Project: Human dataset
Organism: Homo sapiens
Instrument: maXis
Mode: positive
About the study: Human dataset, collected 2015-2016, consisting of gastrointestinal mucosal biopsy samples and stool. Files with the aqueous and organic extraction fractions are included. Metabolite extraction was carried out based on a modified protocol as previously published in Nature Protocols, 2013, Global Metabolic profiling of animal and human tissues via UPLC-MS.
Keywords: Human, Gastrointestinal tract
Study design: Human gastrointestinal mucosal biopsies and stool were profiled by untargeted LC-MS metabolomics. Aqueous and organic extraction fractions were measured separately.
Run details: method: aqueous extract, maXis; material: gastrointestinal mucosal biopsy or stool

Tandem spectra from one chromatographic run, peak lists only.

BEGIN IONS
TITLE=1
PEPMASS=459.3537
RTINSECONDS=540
459.352 100
423.874 13
98.971 12
263.053 12
311.743 12
143.033 11
279.041 11
267.976 11
133.932 11
177.001 11
END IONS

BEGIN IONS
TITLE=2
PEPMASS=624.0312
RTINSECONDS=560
622.029 100
540.006 15
477.987 5
558.015 5
475.991 4
393.970 3
455.987 3
413.976 3
331.952 3
415.971 2
END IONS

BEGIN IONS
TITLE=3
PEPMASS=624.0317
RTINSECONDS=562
622.029 100
540.005 13
477.988 5
558.016 4
393.970 4
455.986 3
475.992 3
624.031 3
413.975 2
351.958 2
END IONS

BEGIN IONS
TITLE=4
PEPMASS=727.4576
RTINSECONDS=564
727.458 100
159.088 9
129.100 8
79.927 7
248.181 7
386.200 7
608.018 7
275.143 7
121.064 7
133.084 7
END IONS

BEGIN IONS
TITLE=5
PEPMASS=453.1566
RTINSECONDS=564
453.155 100
301.055 21
223.034 20
260.111 19
289.087 19
368.905 18
219.062 18
178.982 17
339.987 16
113.978 15
END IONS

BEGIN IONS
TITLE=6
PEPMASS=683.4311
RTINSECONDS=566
683.433 100
561.397 9
597.324 9
372.269 7
406.347 7
642.263 7
363.932 6
316.910 6
136.059 6
357.150 6
END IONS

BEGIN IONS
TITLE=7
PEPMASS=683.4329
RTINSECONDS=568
683.429 100
546.359 14
104.104 13
488.285 13
681.249 12
622.056 12
542.033 11
152.052 11
295.712 11
333.135 11
END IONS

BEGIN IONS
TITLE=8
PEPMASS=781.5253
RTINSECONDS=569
781.526 100
184.072 66
102.054 14
197.129 14
159.089 14
136.075 13
149.024 12
120.080 12
181.091 12
602.297 12
END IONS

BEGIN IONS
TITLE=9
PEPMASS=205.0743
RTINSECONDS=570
149.016 100
121.020 28
148.961 17
163.930 16
123.078 14
97.964 13
165.972 13
162.954 12
116.942 11
118.933 11
END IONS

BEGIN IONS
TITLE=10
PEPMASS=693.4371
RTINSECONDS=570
693.436 100
149.014 3
207.106 2
157.090 2
298.101 2
380.889 2
133.082 2
185.070 2
434.699 2
150.027 2
END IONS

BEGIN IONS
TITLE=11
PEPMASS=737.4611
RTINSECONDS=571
737.458 100
184.063 24
185.069 9
199.101 6
302.225 6
392.159 6
169.129 6
229.107 6
232.995 6
341.224 5
END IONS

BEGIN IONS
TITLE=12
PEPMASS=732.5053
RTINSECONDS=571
184.063 100
221.124 20
133.079 20
177.100 19
212.977 15
621.993 15
446.322 14
129.090 12
605.260 12
381.111 12
END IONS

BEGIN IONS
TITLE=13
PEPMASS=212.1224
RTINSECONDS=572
120.068 100
212.121 73
170.078 38
169.070 35
142.966 15
133.915 14
154.052 12
100.068 12
93.049 11
107.079 11
END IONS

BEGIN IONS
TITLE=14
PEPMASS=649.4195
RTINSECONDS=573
649.419 100
184.064 12
375.236 3
371.437 3
342.197 3
281.752 3
120.077 3
186.956 3
572.131 3
587.235 3
END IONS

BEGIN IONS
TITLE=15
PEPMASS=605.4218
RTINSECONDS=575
605.421 100
184.071 9
594.202 3
135.115 3
324.775 3
441.541 3
370.300 3
480.709 3
149.021 3
149.096 3
END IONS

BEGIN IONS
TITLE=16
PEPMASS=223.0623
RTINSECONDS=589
149.022 100
191.001 23
150.027 17
209.011 17
207.031 14
87.045 13
131.993 12
122.034 11
180.915 10
105.874 10
END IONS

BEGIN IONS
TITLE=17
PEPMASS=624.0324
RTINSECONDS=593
622.029 100
540.004 12
477.987 6
558.016 4
393.969 4
624.029 3
413.976 3
455.987 3
475.992 3
351.958 2
END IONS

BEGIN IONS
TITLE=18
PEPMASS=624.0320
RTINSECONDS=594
622.029 100
540.005 14
477.989 4
558.014 4
393.969 3
475.992 3
455.985 3
413.977 2
624.035 2
331.952 2
END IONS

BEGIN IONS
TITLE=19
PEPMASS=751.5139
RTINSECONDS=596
751.516 100
184.072 37
129.050 27
189.131 17
263.208 17
705.941 16
301.162 16
120.915 15
335.086 15
370.981 15
END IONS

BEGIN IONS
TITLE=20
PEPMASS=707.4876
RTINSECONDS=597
707.488 100
184.073 30
129.102 24
221.123 12
143.121 11
127.109 11
367.913 11
444.990 10
235.113 9
257.193 9
END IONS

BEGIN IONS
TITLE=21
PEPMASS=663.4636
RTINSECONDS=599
622.024 100
663.463 72
184.073 26
540.001 13
455.981 10
543.117 9
132.082 9
451.281 8
581.086 8
112.118 8
END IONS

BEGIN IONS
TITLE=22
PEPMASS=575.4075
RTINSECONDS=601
575.412 100
532.225 14
139.990 14
467.220 13
343.961 13
248.877 13
434.084 13
233.899 12
437.154 12
573.169 12
END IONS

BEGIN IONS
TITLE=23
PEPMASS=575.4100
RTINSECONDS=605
575.409 100
418.054 11
224.935 10
300.266 9
391.070 9
506.363 9
573.131 9
348.970 9
133.059 9
246.868 9
END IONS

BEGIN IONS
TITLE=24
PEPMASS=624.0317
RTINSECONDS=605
622.029 100
540.006 13
558.016 6
477.988 5
393.969 4
455.986 3
475.991 3
624.034 2
331.951 2
413.975 2
END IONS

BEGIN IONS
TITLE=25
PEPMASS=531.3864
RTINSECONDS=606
531.383 100
137.921 13
422.774 12
96.968 12
419.234 11
339.108 11
364.721 11
184.896 11
216.051 10
495.313 10
END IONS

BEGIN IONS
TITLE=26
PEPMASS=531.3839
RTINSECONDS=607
531.385 100
272.000 13
241.198 13
302.139 12
170.999 12
426.103 12
251.966 12
413.947 11
291.998 11
254.960 11
END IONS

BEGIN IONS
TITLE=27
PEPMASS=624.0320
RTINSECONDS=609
622.029 100
540.005 12
558.014 5
477.987 4
393.969 4
455.987 3
413.975 3
624.034 3
475.992 2
415.973 2
END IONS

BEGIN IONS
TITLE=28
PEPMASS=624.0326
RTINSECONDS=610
622.029 100
540.005 13
477.988 5
558.016 5
393.968 3
455.987 3
475.992 3
415.973 2
541.005 2
624.033 2
END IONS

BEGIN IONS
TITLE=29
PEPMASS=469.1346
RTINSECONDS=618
469.132 100
317.243 10
427.220 8
417.226 8
119.997 8
252.086 7
275.886 7
296.996 7
341.077 7
357.057 7
END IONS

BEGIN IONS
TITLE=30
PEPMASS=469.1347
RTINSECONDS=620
469.135 100
339.287 10
287.022 7
330.218 5
310.730 5
135.946 5
247.249 5
271.126 4
355.060 4
128.980 4
END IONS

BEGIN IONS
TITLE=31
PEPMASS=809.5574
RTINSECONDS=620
809.557 100
184.072 99
551.500 13
231.124 12
158.099 12
120.080 12
129.107 12
175.089 12
433.658 12
332.207 12
END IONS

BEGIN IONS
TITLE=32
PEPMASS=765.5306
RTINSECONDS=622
765.529 100
184.071 55
303.181 11
282.121 8
185.073 7
542.987 6
437.158 6
159.089 6
368.207 6
152.054 5
END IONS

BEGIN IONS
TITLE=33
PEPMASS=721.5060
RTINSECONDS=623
721.506 100
184.072 24
471.242 6
373.055 5
567.264 5
445.178 5
673.876 5
478.323 4
120.078 4
343.699 4
END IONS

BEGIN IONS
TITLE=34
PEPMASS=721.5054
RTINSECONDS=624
721.505 100
184.072 48
192.120 5
401.164 5
351.191 5
496.774 5
533.442 5
522.730 5
458.037 4
177.117 4
END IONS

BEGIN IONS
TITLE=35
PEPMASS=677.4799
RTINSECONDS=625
677.480 100
184.070 11
134.086 5
437.129 4
482.589 4
483.222 4
276.123 4
169.109 3
136.083 3
365.185 3
END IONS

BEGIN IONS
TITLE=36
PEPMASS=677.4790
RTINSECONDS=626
677.480 100
164.996 3
129.102 3
252.089 3
300.786 3
179.037 3
342.966 3
155.040 2
184.105 2
127.053 2
END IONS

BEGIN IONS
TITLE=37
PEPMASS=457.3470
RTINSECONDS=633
457.348 100
415.196 7
238.922 7
162.050 6
229.209 6
348.792 6
213.900 6
295.193 6
365.340 6
354.338 6
END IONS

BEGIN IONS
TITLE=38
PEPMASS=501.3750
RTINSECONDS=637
501.375 100
433.197 3
244.019 2
354.005 2
370.132 2
119.080 2
325.115 2
136.006 2
323.848 2
379.170 2
END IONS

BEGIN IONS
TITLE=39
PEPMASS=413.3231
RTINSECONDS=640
413.323 100
112.998 13
170.000 13
141.956 10
117.933 8
194.109 8
301.159 8
329.243 8
112.059 8
184.065 8
END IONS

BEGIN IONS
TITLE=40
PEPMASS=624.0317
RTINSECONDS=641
622.029 100
540.005 12
477.988 5
558.015 4
455.985 3
624.032 3
393.969 3
475.992 3
331.952 2
541.009 2
END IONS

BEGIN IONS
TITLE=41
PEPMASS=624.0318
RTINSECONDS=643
622.029 100
540.006 13
477.988 5
558.015 5
393.969 4
475.992 3
415.971 3
455.986 2
624.034 2
413.975 2
END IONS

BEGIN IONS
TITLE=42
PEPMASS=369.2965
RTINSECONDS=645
369.296 100
220.961 8
367.102 8
327.232 8
321.211 7
133.000 7
165.165 7
111.045 7
142.997 6
194.938 6
END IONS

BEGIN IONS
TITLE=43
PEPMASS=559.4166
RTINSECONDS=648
559.418 100
313.219 6
91.023 5
177.165 4
473.804 4
381.014 4
390.996 4
434.163 4
494.769 4
179.088 4
END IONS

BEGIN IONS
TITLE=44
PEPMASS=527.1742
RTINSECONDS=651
527.175 100
176.977 17
189.011 16
360.867 14
202.896 14
184.073 14
375.097 14
254.148 13
280.228 13
334.217 13
END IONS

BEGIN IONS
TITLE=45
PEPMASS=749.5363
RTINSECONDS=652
749.536 100
184.072 50
124.997 11
397.203 10
620.878 9
627.463 9
412.658 9
133.088 8
338.208 8
340.156 8
END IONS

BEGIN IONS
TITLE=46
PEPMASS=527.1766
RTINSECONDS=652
527.175 100
155.006 16
357.060 15
525.290 12
172.030 11
283.080 11
140.993 10
209.113 10
341.198 10
421.279 10
END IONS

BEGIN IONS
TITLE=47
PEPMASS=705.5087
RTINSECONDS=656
705.510 100
184.071 19
376.317 6
367.181 4
314.311 3
177.104 3
294.937 3
259.182 3
99.119 3
131.070 3
END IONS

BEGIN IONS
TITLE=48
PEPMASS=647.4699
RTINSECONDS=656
647.466 100
343.190 14
344.194 13
184.070 9
361.202 9
449.184 9
336.390 8
177.061 7
325.244 7
261.186 7
END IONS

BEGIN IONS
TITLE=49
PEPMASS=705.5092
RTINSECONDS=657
705.510 100
184.071 19
313.266 4
313.293 4
343.188 4
206.917 3
356.168 3
553.159 3
312.014 3
361.167 3
END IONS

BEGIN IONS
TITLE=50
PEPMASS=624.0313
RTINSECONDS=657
622.028 100
540.005 12
477.988 6
558.014 4
455.986 4
393.969 3
475.992 3
331.953 2
415.972 2
624.032 2
END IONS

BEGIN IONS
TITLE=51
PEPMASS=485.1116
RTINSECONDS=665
485.114 100
223.062 23
225.060 22
421.223 12
356.150 11
159.969 10
440.289 10
191.886 10
195.065 9
250.926 9
END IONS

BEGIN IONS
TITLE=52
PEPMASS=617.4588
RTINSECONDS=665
617.457 100
540.007 23
477.988 18
558.023 12
393.968 12
455.993 11
475.992 10
413.972 9
351.962 9
353.952 7
END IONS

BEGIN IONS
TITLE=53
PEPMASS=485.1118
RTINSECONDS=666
485.111 100
227.045 14
225.056 12
301.056 11
224.063 11
209.026 11
387.119 11
144.910 10
135.927 10
361.155 9
END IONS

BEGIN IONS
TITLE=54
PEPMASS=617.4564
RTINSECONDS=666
617.457 100
540.003 15
477.984 6
558.014 6
351.959 5
413.973 5
331.953 4
245.938 3
152.055 3
415.971 3
END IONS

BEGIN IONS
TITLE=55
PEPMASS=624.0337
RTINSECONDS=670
622.029 100
540.005 12
477.988 6
558.017 4
393.971 4
475.993 4
455.986 3
331.953 2
624.033 2
413.976 2
END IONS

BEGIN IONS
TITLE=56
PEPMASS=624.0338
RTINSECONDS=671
622.029 100
540.005 15
477.987 5
558.016 4
475.992 3
455.986 3
393.970 3
413.976 2
289.943 2
624.032 2
END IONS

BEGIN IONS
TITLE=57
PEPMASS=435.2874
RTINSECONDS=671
169.024 100
112.999 41
198.034 13
313.160 12
141.976 12
148.972 12
129.968 11
142.004 11
225.120 11
419.311 11
END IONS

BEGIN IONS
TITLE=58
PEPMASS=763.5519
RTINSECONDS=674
184.072 100
763.550 70
185.075 7
761.593 5
577.512 4
125.000 4
504.333 3
578.531 2
596.201 2
760.585 2
END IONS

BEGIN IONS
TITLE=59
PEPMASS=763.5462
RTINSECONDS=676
184.071 100
763.546 72
185.076 12
760.575 5
185.112 4
186.072 4
761.578 4
124.996 3
410.131 3
577.523 3
END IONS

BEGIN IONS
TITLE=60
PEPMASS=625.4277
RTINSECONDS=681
622.023 100
623.024 49
539.999 15
558.009 8
393.964 6
477.982 6
541.003 5
475.988 4
331.947 3
413.970 3
END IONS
